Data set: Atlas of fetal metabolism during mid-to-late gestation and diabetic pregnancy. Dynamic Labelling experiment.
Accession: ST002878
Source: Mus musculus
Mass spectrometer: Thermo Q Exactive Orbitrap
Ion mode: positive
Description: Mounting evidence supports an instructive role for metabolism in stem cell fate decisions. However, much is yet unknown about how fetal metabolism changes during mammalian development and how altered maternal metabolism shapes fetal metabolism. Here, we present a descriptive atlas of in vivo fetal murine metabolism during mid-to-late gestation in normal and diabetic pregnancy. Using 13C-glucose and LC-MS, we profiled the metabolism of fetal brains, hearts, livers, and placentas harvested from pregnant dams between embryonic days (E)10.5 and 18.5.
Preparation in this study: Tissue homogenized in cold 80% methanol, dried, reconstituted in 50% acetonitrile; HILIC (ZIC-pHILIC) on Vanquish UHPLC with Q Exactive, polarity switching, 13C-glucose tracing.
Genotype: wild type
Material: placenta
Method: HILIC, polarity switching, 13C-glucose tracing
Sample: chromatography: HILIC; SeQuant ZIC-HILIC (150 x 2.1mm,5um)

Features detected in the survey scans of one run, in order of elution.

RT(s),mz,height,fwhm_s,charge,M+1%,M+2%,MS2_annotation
392,205.068,7.8e5,19,1,7,-,
392,259.092,3.7e5,16,-,-,-,
392,100.076,2.5e5,19,-,-,-,
392,178.107,1.3e5,19,-,-,-,
392,204.123,1.1e5,23,-,-,-,
392,203.015,1.1e5,13,-,-,-,
395,234.077,8.3e5,53,1,7,-,
395,203.052,3.1e5,20,1,8,-,
395,250.050,2.0e5,20,-,-,-,
395,262.128,1.6e5,16,1,16,-,
399,102.055,6.7e5,10,-,-,-,
399,134.081,2.1e5,20,-,-,-,
399,263.073,1.8e5,26,1,10,-,
399,148.097,1.5e5,16,-,-,-,
399,241.129,1.3e5,13,-,-,-,
402,176.128,1.2e6,23,1,8,-,C8H18NO3+
402,252.107,1.2e6,16,1,19,9,C9H18NO7+
402,304.099,2.9e5,13,1,15,7,
402,229.118,2.4e5,38,-,-,-,
402,255.117,1.9e5,16,1,19,25,
402,248.112,1.7e5,16,-,-,-,
402,280.109,1.3e5,16,-,-,-,
402,212.086,1.0e5,13,-,-,-,
405,212.095,1.6e7,38,1,8,4,C7H18NO4S+
405,74.061,1.7e6,16,1,4,-,
405,282.118,1.1e6,16,1,16,8,
405,234.097,4.0e5,19,1,16,9,
405,288.138,3.6e5,16,-,-,-,
405,314.084,1.8e5,16,1,13,-,
405,84.045,1.3e5,10,-,-,-,
405,240.117,1.1e5,16,-,-,-,
408,120.066,1.2e7,16,1,4,1,C4H10NO3+
408,102.055,4.3e6,19,1,5,-,
408,310.112,3.0e6,13,1,12,3,C11H20NO9+
408,274.091,2.9e6,16,1,12,2,C11H16NO7+
408,332.094,2.0e6,16,1,12,2,
408,292.102,1.7e6,13,1,11,-,N-acetylneuraminate; C11H19NO9 [M+H-H2O]+
408,641.199,5.2e5,13,-,-,-,
408,191.102,3.8e5,16,-,-,-,
408,276.190,2.9e5,16,-,-,-,
408,348.068,2.4e5,16,-,-,-,
408,429.170,1.3e5,13,-,-,-,
408,543.182,1.3e5,16,-,-,-,
408,256.081,1.2e5,13,-,-,-,
411,156.077,1.1e7,9,1,12,1,
411,290.134,2.8e5,16,-,-,-,
411,188.103,1.3e5,16,-,-,-,
414,110.071,6.0e6,15,1,5,-,C5H8N3+
414,333.085,6.0e5,12,-,-,-,
414,113.116,2.9e5,37,-,-,-,
414,318.129,2.2e5,12,-,-,-,
414,157.074,1.9e5,15,-,-,-,
418,132.066,5.3e6,15,1,6,-,
418,280.091,1.0e6,12,-,-,-,
418,336.086,3.3e5,28,-,-,-,
418,114.066,3.2e5,9,-,-,-,
418,266.123,1.2e5,12,-,-,-,
421,90.055,4.4e6,9,1,7,-,
421,198.123,2.5e6,12,1,8,-,
421,132.070,8.8e5,21,1,17,-,
421,154.134,8.4e5,12,-,-,-,
421,258.098,5.3e5,25,-,-,-,
421,86.060,2.5e5,22,-,-,-,
421,515.211,1.6e5,21,-,-,-,
421,86.096,1.0e5,15,-,-,-,
424,258.121,5.8e5,25,-,-,-,
424,362.082,5.3e5,25,1,14,-,
424,258.091,2.6e5,25,-,-,-,
424,361.086,1.6e5,25,-,-,-,
427,90.055,7.5e6,25,1,4,-,
427,108.012,2.0e6,12,-,-,-,
427,258.095,7.0e5,25,-,-,-,
427,284.105,4.9e5,25,1,9,-,
427,93.065,4.7e5,18,-,-,-,
427,79.022,4.0e5,34,-,-,-,
427,132.085,3.0e5,21,-,-,-,
427,215.069,2.8e5,15,-,-,-,
427,132.086,2.6e5,18,-,-,-,
427,148.004,1.9e5,31,-,-,-,
427,132.060,1.8e5,24,-,-,-,
427,876.105,1.6e5,15,-,-,-,
427,283.109,1.4e5,25,-,-,-,
427,130.159,1.1e5,166,-,-,-,
427,503.060,1.0e5,18,-,-,-,
430,132.077,2.5e8,18,1,0,-,
430,258.109,1.2e8,25,1,9,1,C8H21NO6P+
430,126.022,4.5e7,15,1,2,2,
430,133.080,1.2e7,18,1,2,-,
430,104.107,3.3e6,25,1,6,-,C5H14NO+
430,133.074,2.9e6,18,1,4,-,
430,114.066,2.0e6,15,1,4,-,
430,251.036,1.6e6,12,-,-,-,C4H15N2O6S2+
430,184.073,6.5e5,25,-,-,-,
430,309.128,4.7e5,15,1,22,12,C11H21N2O8+
430,501.064,4.3e5,15,-,-,-,
430,389.178,3.5e5,18,-,-,-,
430,127.021,3.2e5,12,-,-,-,
430,376.050,3.2e5,15,-,-,-,
430,124.999,3.1e5,21,-,-,-,
430,626.079,3.1e5,15,-,-,-,
430,115.050,2.6e5,18,-,-,-,
430,446.158,2.4e5,21,1,25,-,
430,315.149,1.7e5,18,-,-,-,
430,262.102,1.7e5,21,-,-,-,
430,127.019,1.5e5,15,-,-,-,
430,167.048,1.4e5,18,-,-,-,
430,751.093,1.4e5,18,-,-,-,
430,253.032,1.3e5,15,-,-,-,
430,98.983,1.2e5,25,-,-,-,
430,71.073,1.0e5,21,-,-,-,
433,230.095,6.3e6,18,1,9,4,Ergothioneine; C9H16N3O2S [M]+
433,132.081,1.8e6,18,-,-,-,
433,186.106,9.5e5,21,1,10,-,C8H16N3S+
433,132.083,7.3e5,18,-,-,-,
433,343.163,2.7e5,24,-,-,-,
433,263.146,2.6e5,18,-,-,-,
433,361.164,2.2e5,15,-,-,-,
433,87.079,1.0e5,18,-,-,-,
436,84.045,9.7e5,9,-,-,-,
436,272.079,1.7e5,13,-,-,-,
439,110.027,7.0e5,22,-,-,-,
439,101.071,6.5e5,13,1,8,-,C4H9N2O+
439,129.066,3.6e5,19,-,-,-,
439,773.074,1.7e5,28,-,-,-,
439,87.056,1.3e5,28,-,-,-,
442,348.069,4.7e6,29,1,11,2,
442,162.112,2.8e6,13,1,7,-,C7H16NO3+
442,190.118,4.3e5,28,-,-,-,
442,119.090,1.8e5,16,-,-,-,
442,147.070,1.4e5,19,-,-,-,
446,136.062,2.6e5,32,-,-,-,
446,189.123,1.3e5,19,1,9,-,
446,147.071,1.2e5,19,-,-,-,
449,130.050,2.1e7,25,1,10,7,
449,147.076,2.0e7,25,1,9,6,C5H10N2O3 [M+H]+
449,664.115,2.3e6,16,1,24,8,
449,146.092,2.1e6,19,1,5,1,
449,101.071,6.8e5,12,1,8,6,
449,332.561,4.0e5,25,2,22,-,
449,150.086,2.5e5,25,-,-,-,
449,171.076,1.8e5,22,1,13,-,
449,148.073,1.5e5,22,-,-,-,
449,261.144,1.2e5,13,-,-,-,
449,73.790,1.0e5,13,-,-,-,
452,123.055,1.3e6,32,1,7,-,
452,160.108,3.5e5,19,-,-,-,
452,542.067,1.3e5,25,1,20,-,
452,147.071,1.2e5,12,-,-,-,
455,288.074,2.9e6,16,1,15,4,C8H18NO8S+
455,290.087,1.5e6,16,1,9,2,
455,326.107,1.3e6,16,1,11,2,N-Glycolylneuraminic acid; C11H19NO10 [M+H]+
455,294.094,9.5e5,16,-,-,-,
455,133.060,7.8e5,28,1,7,-,
455,308.097,7.1e5,19,1,11,-,
455,270.063,5.9e5,16,1,15,4,
455,348.088,3.5e5,28,-,-,-,
455,168.032,2.8e5,16,1,6,-,
455,276.084,1.8e5,16,-,-,-,
455,575.141,1.4e5,13,1,28,-,
455,173.092,1.3e5,22,-,-,-,
455,291.084,1.3e5,16,1,20,-,
455,252.053,1.0e5,16,1,18,-,
455,581.161,1.0e5,10,-,-,-,
458,87.044,6.1e5,19,1,4,-,
458,559.157,4.3e5,13,1,20,-,
458,219.097,4.1e5,13,1,10,-,
458,473.119,1.9e5,25,1,15,-,
458,426.046,1.5e5,26,1,14,-,
461,104.071,1.5e6,19,1,4,-,
461,308.090,1.3e6,22,1,11,4,
461,106.050,3.1e5,29,1,5,-,
461,190.071,1.8e5,13,-,-,-,
465,86.060,4.8e5,19,1,5,-,
465,320.217,1.2e5,16,-,-,-,
468,148.060,2.2e7,10,1,12,11,C5H9NO4 [M+H]+
468,102.055,2.5e6,16,1,2,9,
468,84.045,2.0e6,16,1,12,9,
468,168.043,4.8e5,19,1,4,-,
468,103.059,2.8e5,12,-,-,-,
468,131.034,1.1e5,16,-,-,-,
471,152.049,1.5e6,16,1,3,5,
471,473.160,2.3e5,16,1,24,-,
471,435.127,1.6e5,16,1,30,16,
471,310.056,1.3e5,32,-,-,-,
474,118.061,7.4e6,16,1,4,-,
474,216.063,8.1e5,25,1,5,-,
474,101.035,2.3e5,16,-,-,-,
474,249.107,1.5e5,13,-,-,-,
474,76.040,1.3e5,19,-,-,-,
477,329.148,2.8e5,16,1,10,-,
477,125.000,2.3e5,9,-,-,-,
477,238.045,1.7e5,22,-,-,-,
477,412.112,1.3e5,38,1,17,-,
477,198.052,1.2e5,25,-,-,-,
480,184.064,6.4e5,31,-,-,-,
480,162.076,4.7e5,28,1,5,-,
480,88.040,4.1e5,12,-,-,-,
480,185.070,2.8e5,12,-,-,-,
480,144.065,2.2e5,28,-,-,-,
480,184.060,1.4e5,25,-,-,-,
480,116.071,1.3e5,35,-,-,-,
483,159.076,2.7e6,22,1,11,2,C6H11N2O3+
483,176.103,1.9e6,22,1,10,2,
483,150.067,1.4e6,9,-,-,-,
483,249.053,8.6e5,25,1,11,3,
483,113.071,2.7e5,22,1,14,-,
483,176.055,2.7e5,25,-,-,-,
483,158.045,2.3e5,25,-,-,-,
483,252.063,2.0e5,25,-,-,-,
483,203.048,2.0e5,25,-,-,-,
483,184.084,1.9e5,28,-,-,-,
483,340.027,1.1e5,38,-,-,-,
483,85.048,1.1e5,13,-,-,-,
486,184.082,5.4e5,28,-,-,-,
486,184.080,4.2e5,31,-,-,-,
486,113.116,2.3e5,28,1,4,-,
486,198.084,1.2e5,16,-,-,-,
490,184.073,8.0e7,28,1,5,1,C5H15NO4P+
490,399.143,1.9e6,16,1,14,4,S-adenosyl-L-methionine; C15H22N6O5S [M+H]+
490,367.138,1.7e6,22,1,10,2,C10H29N2O8P2+
490,206.055,1.2e6,25,1,5,-,
490,275.052,4.2e5,25,1,6,-,
490,395.160,4.0e5,31,1,14,5,
490,185.070,2.7e5,19,-,-,-,
493,184.066,4.5e5,31,-,-,-,
493,88.040,3.2e5,16,1,11,-,
493,336.139,2.3e5,22,1,16,-,
493,358.121,1.8e5,25,1,14,-,
493,250.093,1.7e5,19,-,-,-,
493,222.028,1.7e5,25,-,-,-,
493,427.105,1.6e5,22,-,-,-,
493,365.104,1.4e5,25,1,13,-,
496,262.050,2.4e6,38,1,3,3,
496,134.045,1.7e6,25,1,9,5,
496,116.034,2.0e5,28,1,12,5,
499,98.984,4.1e5,26,-,-,-,
499,173.021,2.9e5,26,-,-,-,
499,195.002,1.5e5,22,-,-,-,
502,489.113,2.4e6,19,1,15,3,Citicoline; C14H26N4O11P2 [M+H]+
502,126.103,3.2e5,9,1,9,-,
502,511.095,2.6e5,13,1,16,-,
502,245.113,1.7e5,23,1,12,-,
505,357.122,3.4e5,16,-,-,-,
505,113.116,2.5e5,68,-,-,-,
505,109.076,2.0e5,19,-,-,-,
505,325.042,1.6e5,22,1,10,-,
505,335.063,1.3e5,26,1,21,19,
509,192.032,1.7e6,29,1,10,4,
509,146.027,8.9e5,29,1,8,21,C5H8NO2S+
509,195.042,3.6e5,29,-,-,-,
512,212.043,3.1e6,20,1,4,1,
512,428.035,1.1e6,23,1,12,3,
512,276.118,1.0e6,22,1,16,7,C10H18N3O6+
512,205.082,1.8e5,22,-,-,-,
512,423.078,1.2e5,10,-,-,-,
515,204.086,9.1e5,20,1,10,-,C8H14NO5+
515,608.087,6.4e5,20,1,21,7,
515,138.055,4.0e5,20,1,9,3,C7H8NO2+
515,231.097,3.8e5,23,1,12,-,
515,112.051,2.2e5,32,1,5,-,
515,630.069,1.4e5,16,1,22,-,
518,324.058,2.6e5,23,1,8,-,
518,615.153,1.8e5,23,1,22,-,
518,191.066,1.6e5,23,-,-,-,
518,235.092,1.0e5,29,-,-,-,
522,353.061,2.9e5,13,-,-,-,
522,569.054,1.3e5,13,-,-,-,
522,749.105,1.1e5,16,-,-,-,
525,262.103,1.1e5,30,1,10,-,
525,890.125,1.0e5,13,-,-,-,
528,309.165,6.3e5,17,1,20,7,C12H25N2O7+
528,234.076,4.0e5,23,1,8,-,
528,291.154,2.9e5,17,1,18,7,
528,203.052,2.6e5,16,-,-,-,
528,315.185,2.1e5,17,1,7,-,
528,137.046,1.3e5,23,1,8,-,C5H5N4O+
528,250.050,1.1e5,20,-,-,-,
532,283.045,1.4e6,20,1,4,1,
532,424.063,3.0e5,20,1,7,-,
532,353.113,2.6e5,20,1,11,5,
535,142.026,4.6e6,23,1,2,1,
535,164.008,2.3e5,30,-,-,-,
535,305.027,1.6e5,23,1,4,-,
535,147.113,1.1e5,23,-,-,-,
535,565.082,1.0e5,16,-,-,-,
538,276.155,1.4e6,17,1,11,1,C11H21N3O5 [M+H]+
538,114.091,3.5e5,26,1,7,-,
538,131.118,3.4e5,13,1,8,6,C6H14N2O [M+H]+
542,338.075,2.4e5,20,1,8,-,
545,113.116,2.1e5,13,-,-,-,
545,293.097,1.7e5,49,1,11,-,EDTA; C10H16N2O8 [M+H]+
551,104.111,3.2e5,16,-,-,-,
551,104.110,2.9e5,13,-,-,-,
551,104.103,2.6e5,13,-,-,-,
551,105.104,1.6e5,16,-,-,-,
551,104.112,1.3e5,16,-,-,-,
555,104.107,4.7e7,13,1,0,-,
555,105.110,2.6e6,13,1,2,-,
558,104.103,1.4e5,20,-,-,-,
558,310.112,1.1e5,19,1,20,15,
561,337.171,6.6e5,16,1,20,9,
561,343.191,2.2e5,16,1,8,-,
564,309.165,4.4e5,19,1,19,8,
564,291.154,1.7e5,19,1,21,7,
564,529.984,1.6e5,22,1,12,-,
564,205.155,1.6e5,16,-,-,-,
564,243.026,1.4e5,26,1,9,-,
567,508.002,1.5e6,22,1,12,4,
567,113.116,2.0e5,93,-,-,-,
567,315.185,1.5e5,19,1,6,-,
571,350.228,1.7e5,16,1,25,12,
571,136.062,1.5e5,54,1,5,-,
571,584.087,1.1e5,23,1,27,14,
574,405.008,7.5e5,23,1,9,3,C9H15N2O12P2+
574,484.115,3.0e5,20,1,17,7,
574,422.035,1.2e5,20,1,10,-,
577,175.144,8.6e5,13,1,8,-,C8H19N2O2+
577,364.064,3.0e5,20,1,11,-,
577,291.129,2.3e5,20,1,18,8,C10H19N4O6+
577,100.112,2.0e5,13,1,8,-,
577,618.197,1.1e5,26,-,-,-,
581,617.947,1.3e5,26,-,-,-,
581,617.821,1.0e5,26,2,63,-,
584,618.072,1.3e5,33,-,-,-,
587,427.094,1.7e5,17,1,15,8,
587,261.036,1.5e5,20,1,7,-,
591,242.641,4.8e5,17,2,24,-,
591,283.018,1.7e5,17,1,11,-,
591,243.073,1.1e5,27,-,-,-,
594,664.784,1.0e5,27,2,79,-,
598,203.150,1.9e6,17,1,9,2,
598,277.102,9.2e5,21,1,16,11,.gamma.-Glutamyl-L-glutamic Acid; C10H16N2O7 [M+H]+
598,248.076,1.6e5,14,1,15,11,C9H14NO7+
598,148.060,1.6e5,24,1,8,-,
598,276.155,1.5e5,17,1,13,-,
598,304.161,1.2e5,17,-,-,-,C11H22N5O5+
601,187.000,1.2e5,21,1,7,-,
605,112.087,3.8e5,31,1,6,-,
605,301.152,1.5e5,14,1,10,-,
605,95.061,1.1e5,166,1,7,-,
608,192.050,1.6e5,20,1,8,-,
608,309.165,1.4e5,24,1,14,-,
612,710.219,2.8e5,34,1,5,-,
612,621.443,1.7e5,34,-,-,-,
612,828.422,1.3e5,30,-,-,-,
612,621.568,1.2e5,34,-,-,-,
612,709.647,1.2e5,37,1,37,-,
615,709.933,3.9e5,34,1,4,-,
615,710.076,3.8e5,34,1,4,-,
615,709.790,2.9e5,34,1,9,-,
615,621.318,2.1e5,30,-,-,-,
615,828.088,1.9e5,30,2,53,-,
615,710.362,1.7e5,34,-,-,-,
615,827.920,1.5e5,30,3,117,-,
615,621.192,1.5e5,30,2,57,-,
622,212.087,1.2e5,44,-,-,-,
622,293.097,1.0e5,23,-,-,-,
625,212.091,2.0e5,33,-,-,-,
625,188.115,1.4e5,13,-,-,-,
625,212.084,1.2e5,47,-,-,-,
628,212.095,1.5e7,37,1,7,5,
628,613.158,9.3e6,16,1,25,10,
628,307.083,4.0e6,16,2,25,-,
628,711.125,3.2e5,20,1,25,16,
628,308.081,2.7e5,13,2,29,-,
628,484.975,2.4e5,20,1,12,-,
628,276.195,2.1e5,488,1,19,-,C17H26NO2+
628,484.116,1.5e5,16,1,16,-,
628,537.098,1.5e5,16,1,17,-,
628,239.138,1.3e5,119,1,11,-,C12H19N2O3+
628,733.107,1.2e5,20,1,22,13,
628,130.050,1.1e5,20,-,-,-,C5H8NO3+
631,171.113,7.2e5,46,1,9,-,C8H15N2O2+
631,635.140,6.6e5,20,1,25,10,
631,104.071,1.7e5,176,-,-,-,C4H10NO2+
631,194.084,1.6e5,143,1,8,-,
631,263.087,1.3e5,20,-,-,-,
631,298.187,1.2e5,17,1,13,-,
635,160.075,4.5e5,30,1,11,-,
635,112.087,1.7e5,69,-,-,-,
635,556.137,1.7e5,14,1,19,-,
638,189.159,3.3e6,17,1,10,-,C9H21N2O2+
638,250.050,1.4e5,43,1,7,9,
648,215.016,1.6e6,16,1,17,15,
648,191.139,6.9e5,20,1,8,-,
648,234.076,6.1e5,103,1,8,5,C7H17NNaO4S+
648,236.997,1.4e5,16,1,15,14,
654,116.071,8.0e5,20,1,7,2,
654,133.097,6.8e5,20,1,6,2,
654,444.030,2.2e5,30,1,11,4,
654,115.087,2.0e5,23,1,7,2,
654,606.083,1.9e5,16,1,24,11,
661,322.992,1.3e5,23,1,12,7,
664,189.134,2.8e5,20,1,9,-,Targinine; C7H16N4O2 [M+H]+
667,144.102,1.6e5,23,1,8,-,
674,161.128,3.8e6,20,1,8,-,N-Methyllysine; C7H16N2O2 [M+H]+
674,130.086,5.5e5,20,1,7,-,
674,372.215,1.1e5,16,1,14,-,
681,137.071,1.8e6,17,1,7,1,
684,123.055,1.3e5,20,1,7,-,
